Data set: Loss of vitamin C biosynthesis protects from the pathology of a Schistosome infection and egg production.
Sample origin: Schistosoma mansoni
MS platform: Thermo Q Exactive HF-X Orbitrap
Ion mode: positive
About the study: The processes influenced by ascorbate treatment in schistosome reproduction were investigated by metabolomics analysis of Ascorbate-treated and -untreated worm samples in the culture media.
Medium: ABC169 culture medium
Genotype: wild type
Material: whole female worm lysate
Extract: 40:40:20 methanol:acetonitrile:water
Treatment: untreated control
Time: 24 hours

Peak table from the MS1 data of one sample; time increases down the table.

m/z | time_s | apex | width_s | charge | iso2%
260.052 | 518 | 1.3e6 | 7 | 1 | -
304.160 | 518 | 1.2e6 | 15 | - | -
277.139 | 518 | 7.3e5 | 8 | - | -
257.074 | 518 | 4.5e5 | 10 | - | -
310.112 | 518 | 3.6e5 | 8 | - | -
198.097 | 518 | 3.2e5 | 11 | - | -
217.081 | 518 | 3.1e5 | 13 | - | -
282.033 | 518 | 3.0e5 | 8 | - | -
324.044 | 518 | 2.0e5 | 8 | - | -
314.094 | 518 | 1.7e5 | 10 | - | -
213.047 | 518 | 1.5e5 | 6 | - | -
406.077 | 518 | 1.5e5 | 7 | - | -
319.124 | 518 | 1.4e5 | 8 | - | -
140.010 | 518 | 1.3e5 | 15 | - | -
357.080 | 518 | 1.2e5 | 9 | - | -
473.225 | 518 | 1.1e5 | 10 | - | -
195.122 | 518 | 1.1e5 | 7 | - | -
430.087 | 518 | 8.7e4 | 10 | - | -
235.092 | 520 | 2.5e6 | 14 | 1 | -
84.081 | 520 | 7.2e5 | 16 | - | -
292.113 | 520 | 7.0e5 | 10 | 1 | -
527.156 | 520 | 1.9e5 | 14 | - | -
950.819 | 520 | 1.7e5 | 26 | - | -
252.072 | 520 | 1.7e5 | 8 | - | -
888.189 | 520 | 1.7e5 | 11 | - | -
82.052 | 520 | 1.6e5 | 37 | - | -
320.064 | 520 | 1.2e5 | 17 | - | -
111.091 | 520 | 1.0e5 | 40 | - | -
888.315 | 520 | 9.1e4 | 8 | - | -
878.936 | 520 | 7.6e4 | 16 | - | -
204.134 | 521 | 1.7e6 | 11 | 1 | -
284.084 | 521 | 8.3e5 | 13 | - | -
314.074 | 521 | 6.5e5 | 9 | - | -
384.113 | 521 | 5.3e5 | 11 | 1 | -
93.044 | 521 | 5.3e5 | 17 | - | -
81.045 | 521 | 2.4e5 | 39 | - | -
219.133 | 521 | 2.2e5 | 9 | - | -
156.066 | 521 | 1.6e5 | 11 | - | -
261.029 | 521 | 1.6e5 | 10 | - | -
245.056 | 521 | 1.4e5 | 10 | - | -
156.089 | 521 | 1.2e5 | 19 | - | -
175.118 | 521 | 1.0e5 | 13 | - | -
116.107 | 521 | 1.0e5 | 18 | - | -
421.172 | 521 | 8.9e4 | 14 | - | -
878.687 | 521 | 8.1e4 | 11 | 2 | -
300.058 | 522 | 1.0e6 | 8 | - | -
298.100 | 522 | 6.0e5 | 7 | - | -
156.080 | 522 | 6.0e5 | 11 | - | -
398.126 | 522 | 1.5e5 | 11 | - | -
349.134 | 522 | 1.1e5 | 13 | - | -
262.103 | 523 | 2.2e6 | 27 | 1 | -
276.155 | 523 | 1.7e6 | 11 | 1 | -
232.140 | 523 | 1.5e6 | 9 | 1 | -
223.074 | 523 | 5.8e5 | 22 | - | -
156.112 | 523 | 3.5e5 | 14 | - | -
247.139 | 523 | 3.1e5 | 13 | - | -
101.071 | 523 | 1.2e5 | 34 | - | -
522.201 | 523 | 1.1e5 | 11 | - | -
675.213 | 523 | 9.9e4 | 9 | - | -
568.220 | 523 | 9.4e4 | 5 | - | -
227.065 | 523 | 9.3e4 | 7 | - | -
338.612 | 524 | 7.4e5 | 8 | - | -
156.081 | 524 | 3.6e5 | 9 | - | -
349.101 | 524 | 2.1e5 | 11 | - | -
320.020 | 524 | 1.6e5 | 16 | - | -
414.100 | 524 | 1.4e5 | 10 | - | -
167.081 | 524 | 1.1e5 | 64 | - | -
149.071 | 524 | 6.0e4 | 9 | - | -
261.087 | 525 | 7.8e5 | 3 | - | -
156.083 | 525 | 1.5e5 | 17 | - | -
546.238 | 525 | 1.3e5 | 11 | - | -
117.102 | 525 | 6.9e4 | 9 | - | -
124.039 | 525 | 6.1e4 | 5 | - | -
156.041 | 526 | 2.3e5 | 7 | - | -
123.084 | 526 | 2.3e5 | 10 | - | -
187.071 | 526 | 1.7e5 | 7 | - | -
198.087 | 526 | 1.7e5 | 10 | - | -
173.020 | 526 | 1.6e5 | 19 | - | -
182.081 | 526 | 1.4e5 | 16 | - | -
212.039 | 526 | 1.3e5 | 21 | - | -
278.993 | 526 | 1.1e5 | 13 | - | -
598.031 | 526 | 1.0e5 | 6 | - | -
82.065 | 526 | 8.4e4 | 11 | - | -
376.170 | 528 | 4.1e5 | 10 | - | -
582.058 | 528 | 3.0e5 | 14 | - | -
459.206 | 528 | 1.9e5 | 14 | - | -
295.149 | 528 | 1.1e5 | 16 | - | -
414.125 | 528 | 1.0e5 | 8 | - | -
118.064 | 528 | 9.4e4 | 11 | - | -
604.038 | 528 | 9.4e4 | 8 | - | -
284.052 | 528 | 8.8e4 | 9 | - | -
221.076 | 529 | 3.7e5 | 13 | - | -
120.044 | 529 | 9.8e4 | 8 | - | -
267.097 | 529 | 9.6e4 | 11 | - | -
136.075 | 529 | 8.8e4 | 11 | - | -
122.071 | 530 | 1.4e6 | 30 | 1 | -
950.596 | 530 | 1.7e5 | 21 | - | -
278.097 | 530 | 1.0e5 | 11 | - | -
381.627 | 530 | 9.8e4 | 6 | - | -
193.133 | 530 | 9.7e4 | 14 | - | -
145.097 | 530 | 7.7e4 | 7 | - | -
270.069 | 530 | 7.7e4 | 7 | - | -
335.073 | 531 | 2.1e6 | 8 | 1 | -
144.047 | 531 | 4.3e5 | 26 | - | -
357.054 | 531 | 2.3e5 | 11 | - | -
171.076 | 531 | 7.9e4 | 34 | - | -
248.087 | 532 | 6.5e5 | 11 | - | -
225.398 | 532 | 2.4e5 | 11 | - | -
209.059 | 532 | 2.4e5 | 21 | - | -
262.200 | 532 | 2.3e5 | 15 | - | -
875.877 | 532 | 2.2e5 | 6 | - | -
331.052 | 532 | 2.0e5 | 13 | - | -
652.050 | 532 | 1.7e5 | 21 | - | -
372.100 | 532 | 1.6e5 | 23 | - | -
213.159 | 532 | 1.4e5 | 14 | - | -
433.191 | 532 | 1.4e5 | 8 | - | -
951.265 | 532 | 1.4e5 | 9 | - | -
456.161 | 532 | 1.4e5 | 15 | - | -
963.360 | 532 | 1.3e5 | 9 | - | -
341.217 | 532 | 1.3e5 | 17 | - | -
262.050 | 532 | 1.2e5 | 16 | - | -
175.082 | 532 | 1.1e5 | 8 | - | -
236.095 | 532 | 1.0e5 | 8 | - | -
369.121 | 532 | 9.8e4 | 22 | - | -
333.168 | 532 | 9.0e4 | 25 | - | -
875.514 | 532 | 8.6e4 | 8 | - | -
808.581 | 532 | 8.5e4 | 10 | - | -
121.065 | 532 | 8.0e4 | 8 | - | -
373.028 | 532 | 7.1e4 | 6 | - | -
144.982 | 533 | 7.8e5 | 106 | - | -
324.058 | 533 | 7.3e5 | 10 | 1 | -
88.021 | 533 | 2.1e5 | 34 | - | -
195.122 | 533 | 1.4e5 | 25 | - | -
157.097 | 533 | 6.6e4 | 13 | - | -
194.081 | 533 | 6.4e4 | 9 | - | -
217.081 | 534 | 4.3e5 | 8 | - | -
325.042 | 534 | 3.4e5 | 10 | - | -
487.213 | 534 | 1.4e5 | 11 | - | -
87.044 | 534 | 8.0e4 | 18 | - | -
447.066 | 536 | 1.1e6 | 9 | 1 | -
112.050 | 536 | 8.6e5 | 9 | - | -
346.040 | 536 | 2.5e5 | 10 | - | -
415.136 | 536 | 1.6e5 | 7 | - | -
305.108 | 536 | 1.4e5 | 7 | - | -
355.010 | 536 | 1.4e5 | 10 | - | -
381.149 | 536 | 8.8e4 | 13 | - | -
362.013 | 536 | 7.6e4 | 9 | - | -
202.180 | 536 | 6.3e4 | 11 | - | -
315.079 | 537 | 2.2e6 | 15 | 1 | -
212.089 | 537 | 2.4e5 | 16 | - | -
156.073 | 537 | 2.0e5 | 8 | - | -
227.065 | 537 | 8.0e4 | 9 | - | -
206.991 | 537 | 5.3e4 | 8 | - | -
347.166 | 538 | 1.8e5 | 13 | - | -
508.169 | 538 | 1.3e5 | 14 | - | -
625.113 | 538 | 1.1e5 | 11 | - | -
257.149 | 538 | 7.8e4 | 26 | - | -
173.092 | 538 | 7.2e4 | 10 | - | -
337.170 | 539 | 2.4e5 | 15 | - | -
244.092 | 539 | 2.4e5 | 9 | - | -
98.060 | 539 | 2.0e5 | 16 | - | -
251.069 | 539 | 1.4e5 | 41 | - | -
631.072 | 539 | 1.2e5 | 17 | - | -
349.134 | 539 | 9.1e4 | 6 | - | -
492.239 | 539 | 7.4e4 | 9 | - | -
760.582 | 539 | 5.5e4 | 8 | - | -
209.128 | 540 | 4.0e5 | 29 | - | -
376.145 | 540 | 3.1e5 | 10 | - | -
350.014 | 540 | 1.1e5 | 7 | - | -
89.079 | 540 | 1.1e5 | 15 | - | -
116.048 | 540 | 8.3e4 | 21 | - | -
143.081 | 540 | 7.4e4 | 6 | - | -
620.097 | 540 | 7.1e4 | 9 | - | -
608.086 | 541 | 1.7e6 | 14 | 1 | 5
342.138 | 541 | 6.5e5 | 10 | - | -
411.159 | 541 | 2.2e5 | 11 | - | -
168.065 | 541 | 1.3e5 | 14 | - | -
442.963 | 541 | 9.8e4 | 13 | - | -
202.107 | 541 | 7.2e4 | 8 | - | -
138.055 | 542 | 1.5e6 | 10 | 1 | -
630.068 | 542 | 5.4e5 | 17 | - | -
426.990 | 542 | 3.0e5 | 18 | - | -
405.008 | 542 | 2.6e5 | 9 | - | -
668.024 | 542 | 1.2e5 | 16 | - | -
204.086 | 544 | 2.2e6 | 10 | 1 | -
186.076 | 544 | 1.0e6 | 11 | - | -
144.065 | 544 | 5.0e5 | 21 | - | -
96.044 | 544 | 4.8e5 | 16 | - | -
768.120 | 544 | 2.2e5 | 21 | - | -
646.042 | 544 | 2.0e5 | 14 | - | -
338.075 | 544 | 1.2e5 | 11 | - | -
205.118 | 544 | 1.1e5 | 8 | - | -
438.170 | 544 | 1.0e5 | 8 | - | -
430.087 | 544 | 8.4e4 | 21 | - | -
136.075 | 544 | 5.5e4 | 7 | - | -
212.102 | 545 | 3.6e5 | 5 | - | -
346.125 | 545 | 3.0e5 | 11 | - | -
963.264 | 545 | 1.1e5 | 18 | - | -
82.065 | 545 | 9.7e4 | 14 | - | -
176.961 | 545 | 5.3e4 | 10 | - | -
160.060 | 546 | 2.6e5 | 13 | - | -
875.695 | 546 | 1.7e5 | 13 | - | -
319.160 | 546 | 1.3e5 | 8 | - | -
810.597 | 546 | 9.8e4 | 25 | - | -
213.093 | 546 | 9.5e4 | 40 | - | -
343.142 | 546 | 9.1e4 | 13 | - | -
951.152 | 546 | 8.9e4 | 13 | - | -
145.133 | 546 | 8.6e4 | 11 | - | -
199.107 | 546 | 8.2e4 | 11 | - | -
832.036 | 546 | 6.0e4 | 9 | - | -
993.386 | 547 | 4.1e5 | 13 | 1 | -
212.089 | 547 | 2.8e5 | 17 | - | -
194.084 | 547 | 2.1e5 | 15 | - | -
214.099 | 547 | 1.4e5 | 13 | - | -
262.906 | 547 | 1.0e5 | 34 | - | -
81.033 | 547 | 1.0e5 | 21 | - | -
279.092 | 547 | 9.3e4 | 64 | - | -
239.148 | 547 | 9.3e4 | 23 | - | -
309.164 | 547 | 8.3e4 | 21 | - | -
567.967 | 547 | 8.1e4 | 7 | - | -
349.053 | 548 | 4.1e5 | 11 | - | -
97.028 | 548 | 4.1e5 | 24 | - | -
212.100 | 548 | 3.7e5 | 46 | - | -
134.117 | 548 | 3.4e5 | 17 | - | -
227.158 | 548 | 3.1e5 | 26 | - | -
212.090 | 548 | 2.4e5 | 8 | - | -
506.012 | 548 | 2.3e5 | 11 | - | -
212.153 | 548 | 1.9e5 | 13 | - | -
212.038 | 548 | 1.6e5 | 11 | - | -
397.144 | 548 | 1.5e5 | 14 | - | -
74.060 | 548 | 1.4e5 | 16 | - | -
100.021 | 548 | 1.1e5 | 22 | - | -
252.143 | 548 | 1.1e5 | 29 | - | -
193.133 | 548 | 9.3e4 | 31 | - | -
107.009 | 548 | 6.8e4 | 14 | - | -
136.061 | 549 | 1.9e6 | 21 | 1 | -
291.129 | 549 | 1.0e6 | 10 | 1 | -
192.032 | 549 | 9.2e5 | 10 | - | -
465.991 | 549 | 7.7e5 | 13 | 1 | -
855.064 | 549 | 6.7e5 | 9 | 1 | -
98.984 | 549 | 4.6e5 | 17 | - | -
639.122 | 549 | 4.0e5 | 9 | - | -
491.031 | 549 | 2.9e5 | 14 | - | -
146.027 | 549 | 2.1e5 | 11 | - | -
963.364 | 549 | 2.1e5 | 15 | - | -
963.162 | 549 | 1.9e5 | 14 | - | -
950.820 | 549 | 1.9e5 | 18 | - | -
107.008 | 549 | 1.4e5 | 10 | - | -
963.059 | 549 | 1.3e5 | 8 | - | -
875.970 | 549 | 1.1e5 | 11 | - | -
140.010 | 549 | 1.1e5 | 17 | - | -
963.461 | 549 | 1.0e5 | 9 | - | -
354.284 | 549 | 7.8e4 | 10 | - | -
450.017 | 550 | 2.5e6 | 13 | 1 | -
487.972 | 550 | 2.5e5 | 13 | - | -
875.604 | 550 | 1.1e5 | 16 | - | -
424.155 | 550 | 1.1e5 | 22 | - | -
180.086 | 550 | 8.7e4 | 17 | - | -
87.055 | 550 | 5.7e4 | 31 | - | -
212.098 | 552 | 8.3e5 | 5 | - | -
137.045 | 552 | 2.4e5 | 13 | - | -
877.046 | 552 | 2.3e5 | 10 | - | -
951.041 | 552 | 2.1e5 | 10 | - | -
428.058 | 552 | 1.5e5 | 14 | - | -
168.068 | 552 | 1.2e5 | 30 | - | -
362.129 | 552 | 1.1e5 | 14 | - | -
782.567 | 552 | 1.1e5 | 45 | - | -
365.206 | 552 | 1.1e5 | 18 | - | -
875.516 | 552 | 9.8e4 | 18 | - | -
371.035 | 552 | 8.8e4 | 9 | - | -
206.077 | 552 | 8.0e4 | 13 | - | -
488.001 | 552 | 5.8e4 | 8 | - | -
95.060 | 553 | 2.5e6 | 16 | - | -
471.999 | 553 | 3.4e5 | 15 | - | -
962.963 | 553 | 1.6e5 | 25 | - | -
100.075 | 553 | 1.2e5 | 31 | - | -
373.097 | 553 | 9.7e4 | 68 | - | -
248.058 | 553 | 9.3e4 | 29 | - | -
369.121 | 553 | 7.5e4 | 14 | - | -
710.046 | 553 | 7.4e4 | 7 | - | -
109.028 | 554 | 4.7e5 | 9 | - | -
91.054 | 554 | 3.9e5 | 60 | - | -
89.079 | 554 | 9.4e4 | 25 | - | -
723.346 | 554 | 7.8e4 | 6 | - | -
193.002 | 554 | 7.7e4 | 11 | - | -
112.075 | 554 | 7.6e4 | 28 | - | -
963.261 | 555 | 1.1e5 | 9 | - | -
391.282 | 555 | 7.8e4 | 11 | - | -
903.930 | 555 | 7.8e4 | 6 | - | -
212.043 | 556 | 1.7e6 | 7 | - | -
156.079 | 556 | 3.9e5 | 14 | - | -
116.072 | 556 | 1.3e5 | 9 | - | -
262.139 | 557 | 2.7e5 | 11 | - | -
261.036 | 557 | 1.9e5 | 19 | - | -
316.082 | 557 | 1.1e5 | 10 | - | -
76.076 | 557 | 1.1e5 | 28 | - | -
234.024 | 557 | 1.0e5 | 6 | - | -
469.203 | 557 | 9.4e4 | 17 | - | -
868.366 | 557 | 5.8e4 | 15 | - | -
204.044 | 557 | 5.6e4 | 7 | - | -
243.026 | 558 | 4.4e5 | 13 | - | -
304.160 | 558 | 2.9e5 | 7 | - | -
142.948 | 558 | 2.5e5 | 34 | - | -
290.145 | 558 | 2.3e5 | 10 | - | -
276.154 | 558 | 1.2e5 | 11 | - | -
278.880 | 558 | 1.0e5 | 32 | - | -
904.179 | 560 | 1.5e5 | 10 | - | -
180.903 | 560 | 6.5e4 | 10 | - | -
237.015 | 561 | 1.2e5 | 11 | - | -
123.080 | 561 | 6.5e4 | 21 | - | -
219.004 | 562 | 3.3e5 | 8 | - | -
156.112 | 562 | 2.2e5 | 17 | - | -
158.921 | 562 | 2.0e5 | 21 | - | -
122.106 | 562 | 4.7e4 | 11 | - | -
313.028 | 563 | 1.1e5 | 10 | - | -
303.046 | 563 | 1.0e5 | 11 | - | -
492.006 | 563 | 9.9e4 | 11 | - | -
427.093 | 564 | 1.3e6 | 21 | 1 | -
449.075 | 564 | 2.7e5 | 14 | - | -
370.072 | 564 | 2.3e5 | 19 | - | -
273.036 | 564 | 1.3e5 | 8 | - | -
465.049 | 564 | 1.0e5 | 16 | - | -
346.046 | 564 | 9.8e4 | 24 | - | -
698.252 | 564 | 9.6e4 | 42 | - | -
483.013 | 564 | 9.0e4 | 21 | - | -
377.165 | 564 | 8.2e4 | 11 | - | -
194.102 | 564 | 7.6e4 | 9 | - | -
222.000 | 564 | 6.6e4 | 6 | - | -
380.195 | 564 | 5.4e4 | 8 | - | -
168.065 | 564 | 5.0e4 | 9 | - | -
209.153 | 564 | 4.9e4 | 9 | - | -
346.330 | 565 | 2.3e5 | 38 | - | -
152.047 | 565 | 1.9e5 | 38 | - | -
499.222 | 565 | 1.1e5 | 8 | - | -
362.154 | 565 | 1.0e5 | 10 | - | -
232.014 | 565 | 8.3e4 | 7 | - | -
419.187 | 565 | 7.7e4 | 6 | - | -
157.097 | 565 | 7.5e4 | 33 | - | -
234.076 | 567 | 1.3e6 | 33 | - | -
250.050 | 567 | 7.9e5 | 36 | 1 | -
212.101 | 567 | 2.9e5 | 18 | - | -
172.116 | 567 | 1.1e5 | 46 | - | -
143.081 | 567 | 1.0e5 | 13 | - | -
105.074 | 567 | 8.4e4 | 23 | - | -
82.065 | 567 | 7.3e4 | 23 | - | -
365.104 | 568 | 9.3e4 | 15 | - | -
158.165 | 568 | 7.5e4 | 13 | - | -
156.071 | 569 | 2.6e5 | 7 | - | -
157.073 | 569 | 2.4e5 | 38 | - | -
118.084 | 569 | 1.5e5 | 23 | - | -
476.197 | 569 | 1.2e5 | 14 | - | -
207.017 | 569 | 1.0e5 | 33 | - | -
156.087 | 569 | 9.9e4 | 29 | - | -
155.081 | 569 | 8.1e4 | 23 | - | -
122.056 | 569 | 6.2e4 | 28 | - | -
154.044 | 569 | 6.0e4 | 22 | - | -
376.170 | 570 | 4.2e5 | 9 | - | -
178.992 | 570 | 1.9e5 | 8 | - | -
82.052 | 570 | 1.0e5 | 48 | - | -
156.088 | 570 | 7.1e4 | 23 | - | -
471.215 | 570 | 6.5e4 | 11 | - | -
212.089 | 571 | 1.7e5 | 7 | - | -
304.078 | 571 | 1.2e5 | 9 | - | -
405.198 | 571 | 1.2e5 | 32 | - | -
128.081 | 571 | 6.5e4 | 22 | - | -
374.154 | 572 | 5.2e5 | 28 | 1 | -
225.016 | 572 | 2.5e5 | 8 | - | -
202.107 | 572 | 1.2e5 | 33 | - | -
194.966 | 572 | 1.2e5 | 11 | - | -
292.636 | 572 | 1.2e5 | 20 | - | -
200.128 | 572 | 7.8e4 | 11 | - | -
227.060 | 572 | 7.7e4 | 16 | - | -
113.090 | 572 | 6.4e4 | 16 | - | -
274.012 | 572 | 5.5e4 | 24 | - | -
105.042 | 573 | 1.2e5 | 33 | - | -
110.050 | 573 | 7.1e4 | 30 | - | -
139.050 | 573 | 5.8e4 | 22 | - | -
951.041 | 575 | 1.5e5 | 13 | - | -
72.081 | 575 | 8.6e4 | 36 | - | -
422.104 | 575 | 7.7e4 | 7 | - | -
1005.971 | 575 | 5.9e4 | 10 | - | -
156.080 | 576 | 4.1e5 | 17 | - | -
156.113 | 576 | 2.2e5 | 17 | - | -
212.102 | 576 | 2.0e5 | 7 | - | -
111.044 | 576 | 1.2e5 | 6 | - | -
124.039 | 576 | 1.2e5 | 37 | - | -
202.180 | 576 | 7.5e4 | 17 | - | -
235.080 | 576 | 6.9e4 | 15 | - | -
180.903 | 576 | 6.6e4 | 8 | - | -
994.396 | 576 | 6.6e4 | 13 | - | -
129.102 | 576 | 6.5e4 | 14 | - | -
699.254 | 576 | 4.3e4 | 9 | - | -
156.080 | 577 | 4.2e5 | 24 | - | -
125.071 | 577 | 4.0e5 | 15 | - | -
584.263 | 577 | 2.2e5 | 15 | - | -
386.046 | 577 | 2.0e5 | 11 | - | -
156.041 | 577 | 1.8e5 | 17 | - | -
950.930 | 577 | 1.7e5 | 10 | - | -
109.028 | 577 | 1.6e5 | 9 | - | -
89.071 | 577 | 1.4e5 | 26 | - | -
